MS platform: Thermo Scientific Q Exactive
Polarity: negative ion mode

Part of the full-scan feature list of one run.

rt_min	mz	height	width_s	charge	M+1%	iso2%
15.61	97.000	5.6e5	1	-	-	-
15.62	74.025	4.8e5	9	-	-	-
15.62	96.940	2.8e5	1	-	-	-
15.62	96.933	2.0e5	7	-	-	-
15.65	114.936	8.7e5	6	-	-	-
15.66	97.000	6.4e5	5	-	-	-
15.72	97.000	6.7e5	1	-	-	-
15.72	97.007	2.3e5	8	-	-	-
15.74	96.933	2.5e5	4	-	-	-
15.74	105.989	1.6e6	197	-	-	-
15.74	97.000	7.3e5	1	-	-	-
15.76	97.000	7.7e5	2	-	-	-
15.77	96.939	7.5e5	5	-	-	-
15.77	106.041	2.3e5	2	-	-	-
15.77	74.025	4.6e5	3	-	-	-
15.78	96.940	6.2e5	5	-	-	-
15.82	97.006	3.0e5	10	-	-	-
15.83	97.000	8.7e5	7	-	-	-
15.86	114.936	7.7e5	4	-	-	-
15.86	96.933	2.9e5	4	-	-	-
15.87	119.017	1.1e6	2	-	-	-
15.87	87.009	6.4e5	176	1	5	-
15.87	96.940	3.7e5	3	-	-	-
15.91	74.025	4.6e5	8	-	-	-
15.91	106.041	2.2e5	2	-	-	-
15.91	96.939	8.6e5	10	-	-	-
15.92	96.933	3.2e5	6	-	-	-
15.92	98.974	5.0e5	81	-	-	-
15.95	74.025	4.3e5	2	-	-	-
15.96	97.006	3.0e5	3	-	-	-
15.97	97.001	7.9e5	3	-	-	-
15.98	105.038	9.8e5	183	-	-	-
15.99	122.033	2.2e5	6	-	-	-
16.00	97.000	8.9e5	4	-	-	-
16.01	97.001	7.8e5	1	-	-	-
16.02	97.006	3.2e5	5	-	-	-
16.03	98.972	3.8e5	35	-	-	-
16.03	75.009	1.2e6	325	-	-	-
16.03	96.934	3.1e5	4	-	-	-
16.05	74.025	4.6e5	12	-	-	-
16.05	176.936	1.7e6	58	-	-	-
16.06	254.959	2.0e5	68	-	-	-
16.06	292.924	9.8e5	44	-	-	-
16.06	412.883	2.7e5	49	-	-	-
16.08	96.940	7.0e5	4	-	-	-
16.09	97.006	3.1e5	5	-	-	-
16.10	96.939	9.0e5	8	-	-	-
16.10	97.001	2.7e5	2	-	-	-
16.10	122.033	2.3e5	5	-	-	-
16.11	96.933	3.1e5	10	-	-	-
16.11	97.000	8.7e5	7	-	-	-
16.11	334.880	2.6e5	55	-	-	-
16.12	96.999	4.7e5	2	-	-	-
16.13	97.001	7.1e5	1	-	-	-
16.15	194.937	2.9e5	63	-	-	-
16.15	96.940	2.7e5	2	-	-	-
16.15	96.939	8.7e5	10	-	-	-
16.15	122.033	2.0e5	7	-	-	-
16.19	96.940	6.8e5	2	-	-	-
16.19	74.025	4.3e5	7	-	-	-
16.20	97.006	3.0e5	4	-	-	-
16.20	197.895	2.6e5	69	1	16	-
16.20	96.934	2.7e5	4	-	-	-
16.25	96.940	6.4e5	3	-	-	-
16.26	97.007	2.8e5	5	-	-	-
16.27	222.135	4.2e5	27	1	11	-
16.28	97.000	7.4e5	1	-	-	-
16.28	74.025	4.3e5	2	-	-	-
16.29	96.933	2.7e5	3	-	-	-
16.29	97.000	7.5e5	2	-	-	-
16.31	96.933	2.6e5	7	-	-	-
16.33	96.939	7.1e5	2	-	-	-
16.33	74.025	4.0e5	2	-	-	-
16.34	97.001	7.2e5	2	-	-	-
16.34	76.970	2.5e5	8	-	-	-
16.34	74.025	4.1e5	2	-	-	-
16.35	96.999	6.2e5	2	-	-	-
16.35	96.932	2.3e5	2	-	-	-
16.37	96.939	7.3e5	2	-	-	-
16.38	119.017	1.3e6	30	-	-	-
16.38	96.939	7.1e5	2	-	-	-
16.39	97.000	6.8e5	5	-	-	-
16.40	97.006	2.5e5	3	-	-	-
16.42	96.932	2.4e5	2	-	-	-
16.43	74.025	4.4e5	4	-	-	-
16.46	96.933	2.4e5	2	-	-	-
16.48	96.934	2.2e5	3	-	-	-
16.48	134.895	1.2e6	1	-	-	-
16.48	98.967	4.1e5	1	-	-	-
16.48	136.892	4.0e5	1	-	-	-
16.49	119.017	1.3e6	7	-	-	-
16.49	97.006	2.4e5	11	-	-	-
16.51	254.914	9.5e5	66	-	-	-
16.51	122.033	2.2e5	18	-	-	-
16.51	96.932	2.0e5	4	-	-	-
16.52	314.881	3.0e5	40	-	-	-
16.52	119.017	1.3e6	1	-	-	-
16.52	97.001	6.5e5	5	-	-	-
16.52	96.938	2.2e5	1	-	-	-
16.55	96.939	6.3e5	3	-	-	-
16.55	74.025	3.9e5	3	-	-	-
16.56	96.999	5.5e5	2	-	-	-
16.58	97.001	5.7e5	2	-	-	-
16.58	274.873	4.0e5	35	-	-	-
16.60	96.939	6.0e5	4	-	-	-
16.61	74.025	3.9e5	2	-	-	-
16.62	119.017	1.4e6	9	-	-	-
16.62	97.000	5.9e5	2	-	-	-
16.64	96.940	5.2e5	2	-	-	-
16.64	97.001	4.5e5	1	-	-	-
16.64	76.970	3.0e5	26	-	-	-
16.65	96.939	5.9e5	1	-	-	-
16.65	252.925	2.9e5	28	-	-	-
16.65	96.933	2.1e5	3	-	-	-
16.66	97.000	5.6e5	2	-	-	-
16.67	96.939	5.6e5	7	-	-	-
16.68	195.906	2.9e5	22	-	-	-
16.70	96.939	5.7e5	2	-	-	-
16.70	74.025	4.0e5	3	-	-	-
16.71	97.000	5.1e5	1	-	-	-
16.72	272.884	3.5e5	18	-	-	-
16.72	96.933	2.0e5	3	-	-	-
16.73	96.939	5.2e5	2	-	-	-
16.73	140.963	2.5e5	1	-	-	-
16.74	95.980	3.9e5	65	-	-	-
16.74	119.017	1.5e6	9	-	-	-
16.75	97.000	5.3e5	2	-	-	-
16.75	74.025	3.8e5	1	1	5	-
16.75	122.034	2.0e5	1	-	-	-
16.76	235.954	3.5e5	4	-	-	-
16.76	140.965	3.2e5	2	-	-	-
16.76	156.001	7.4e5	198	-	-	-
16.77	141.070	5.8e5	1	-	-	-
16.77	120.035	4.5e5	204	1	4	-
16.78	96.939	4.9e5	4	-	-	-
16.78	100.986	4.1e5	3	-	-	-
16.78	140.952	2.6e5	1	-	-	-
16.79	141.083	2.7e5	2	-	-	-
16.81	140.952	6.8e5	2	-	-	-
16.82	74.025	3.6e5	2	-	-	-
16.83	116.973	8.4e5	2	-	-	-
16.83	100.986	7.1e5	3	-	-	-
16.83	276.950	2.9e5	10	-	-	-
16.84	141.082	9.6e5	2	-	-	-
16.84	298.932	6.2e5	12	-	-	-
16.84	112.986	6.1e5	4	-	-	-
16.84	115.040	1.0e6	352	1	8	-
16.84	120.038	5.8e5	600	-	-	-
16.84	144.975	5.5e5	11	-	-	-
16.84	220.945	4.2e5	8	-	-	-
16.84	74.025	4.1e5	11	-	-	-
16.85	162.960	6.6e5	7	-	-	-
16.85	129.056	6.5e5	16	1	16	-
16.85	73.029	4.3e5	4	-	-	-
16.85	196.983	3.5e5	13	-	-	-
16.86	96.939	3.2e5	7	-	-	-
16.86	228.932	2.7e5	6	-	-	-
16.87	126.905	1.6e6	9	-	-	-
16.87	200.955	7.5e5	24	-	-	-
16.87	188.939	3.2e5	6	-	-	-
16.87	97.001	2.7e5	7	-	-	-
16.88	105.038	7.9e5	10	-	-	-
16.88	258.987	6.6e5	13	-	-	-
16.88	240.947	3.7e5	8	-	-	-
16.88	158.939	3.1e5	3	-	-	-
16.88	320.914	1.9e5	7	-	-	-
16.88	116.929	1.6e6	4	-	-	-
16.88	262.955	9.1e5	10	1	10	-
16.88	304.940	4.6e5	12	-	-	-
16.88	261.979	2.8e5	10	-	-	-
16.88	96.977	2.5e5	9	-	-	-
16.89	106.041	8.1e5	1	1	6	-
16.89	83.025	4.7e5	12	-	-	-
16.89	310.935	3.0e5	8	-	-	-
16.89	117.929	2.1e5	3	-	-	-
16.89	270.943	9.0e5	8	-	-	-
16.89	100.986	6.8e5	6	-	-	-
16.89	99.039	2.7e5	5	-	-	-
16.89	384.951	2.6e5	7	-	-	-
16.90	119.017	1.3e6	2	-	-	-
16.90	116.973	1.3e6	4	-	-	-
16.90	380.935	4.7e5	11	-	-	-
16.90	82.003	2.7e5	5	-	-	-
16.90	101.981	7.5e5	3	-	-	-
16.91	121.031	1.6e6	109	-	-	-
16.91	172.958	1.5e6	5	-	-	-
16.91	116.072	1.4e6	19	-	-	-
16.91	352.946	9.8e5	9	-	-	-
16.91	154.947	3.2e5	6	-	-	-
16.91	141.235	2.6e5	2	-	-	-
16.91	145.971	2.4e5	3	-	-	-
16.91	330.964	2.2e5	7	-	-	-
16.91	142.075	3.3e5	5	-	-	-
16.91	302.948	3.0e5	6	-	-	-
16.91	235.954	3.0e5	3	-	-	-
16.92	89.024	1.5e6	18	-	-	-
16.92	232.979	3.7e5	6	-	-	-
16.92	181.089	2.2e5	5	-	-	-
16.92	156.998	4.7e5	17	-	-	-
16.92	82.003	3.1e5	2	-	-	-
